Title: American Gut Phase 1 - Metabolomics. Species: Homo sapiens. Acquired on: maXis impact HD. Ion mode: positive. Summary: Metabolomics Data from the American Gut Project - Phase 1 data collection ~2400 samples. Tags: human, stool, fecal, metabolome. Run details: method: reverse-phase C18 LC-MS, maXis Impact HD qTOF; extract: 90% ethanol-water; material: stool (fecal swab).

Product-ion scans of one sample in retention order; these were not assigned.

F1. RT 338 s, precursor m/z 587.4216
strong (>30%): 199.1695
medium (5-30%): 200.1734 569.3892 587.4194
weak (<5%): 133.0857 570.3967

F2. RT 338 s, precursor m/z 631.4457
strong (>30%): 199.1696
medium (5-30%): 133.0863 200.1732 613.4171 631.4439
weak (<5%): 89.0592

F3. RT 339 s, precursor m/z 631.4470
strong (>30%): 199.1696
medium (5-30%): 89.0599 133.0856 200.1730 613.4164 631.4449

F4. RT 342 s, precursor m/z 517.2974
strong (>30%): 517.2980
medium (5-30%): 199.1698
weak (<5%): 95.0864 131.0891 133.0858 134.1003 146.0993 147.1155 151.1109 199.1357 200.1723 277.2122 278.2235 357.2183 363.1555 395.1350 409.1273 434.6826 459.2957 477.7400 478.3469 515.2978

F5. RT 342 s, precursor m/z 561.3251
strong (>30%): 561.3243
medium (5-30%): 201.1634 227.2019
weak (<5%): 131.0877 133.0851 160.1244 177.1130 191.1543 199.1348 199.1684 260.2086 261.1465 261.1797 275.1089 303.2361 320.2298 363.1642 501.2778 503.3115 515.3350 554.5625 558.3886

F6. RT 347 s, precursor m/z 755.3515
strong (>30%): 695.3217 753.3698 755.3420
medium (5-30%): 121.0986 131.0854 133.0851 253.1963 453.2599 455.2366 513.2708 515.2530 573.3023 575.2774 633.3256 635.2941 636.3077 693.3413 694.3505 696.3318 753.4987
weak (<5%): 171.1150 751.3748

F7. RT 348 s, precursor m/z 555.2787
strong (>30%): 555.2769
medium (5-30%): 133.0834 139.0770 147.1179 159.1209 171.1346 177.1230 199.1682 259.2049 317.2483 329.1816 385.1754 435.2353 437.3773 439.2008 473.3422 495.2592 496.2607 519.3887 548.7512 553.2663 553.3322

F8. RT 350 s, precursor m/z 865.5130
strong (>30%): 865.5149
medium (5-30%): 118.0892 143.1055 169.1276 171.1381 215.1262 225.1661 436.2858 525.3130 532.2883 781.5402 786.7891 795.0025 809.4743 821.4328 855.9504 861.5029 861.5441 862.5195 862.5645 863.5414 863.5776

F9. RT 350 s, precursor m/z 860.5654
strong (>30%): 171.1388 215.1287
medium (5-30%): 89.0614 118.0854 128.0645 143.0876 172.1412 187.1511 216.1289 241.1359 259.1591 397.2578 420.6935 678.3824 679.8976 728.3394 781.5287 856.4182 857.4214 858.5140 858.9694 860.5687

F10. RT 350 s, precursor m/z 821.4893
strong (>30%): 821.4918
medium (5-30%): 172.1468 211.1485 215.1298 227.1994 281.2674 295.1779 362.1961 512.0698 632.3036 683.3768 737.5009 816.1504 817.5359 818.5788
weak (<5%): 158.0459 172.1018 199.1507 398.2353 765.4481 795.7112 816.0532

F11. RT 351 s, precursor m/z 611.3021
strong (>30%): 491.2601 551.2858 609.3251 611.3102
medium (5-30%): 89.0610 105.0682 121.1035 133.0845 134.0880 149.1293 177.1091 199.1709 200.1694 371.2183 489.2780 549.2936 550.3060 568.1526 605.3477 608.3264 608.3787 608.8973

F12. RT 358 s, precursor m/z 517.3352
strong (>30%): 517.3339
medium (5-30%): 138.0952 147.1165 161.1301 171.1417 203.1786 243.2136 257.1990 261.2180 275.2029 297.2533 381.2624 395.1635 409.1119 441.2810 443.2581 449.1628 454.1828 466.3220 468.8179 472.1847 515.3476
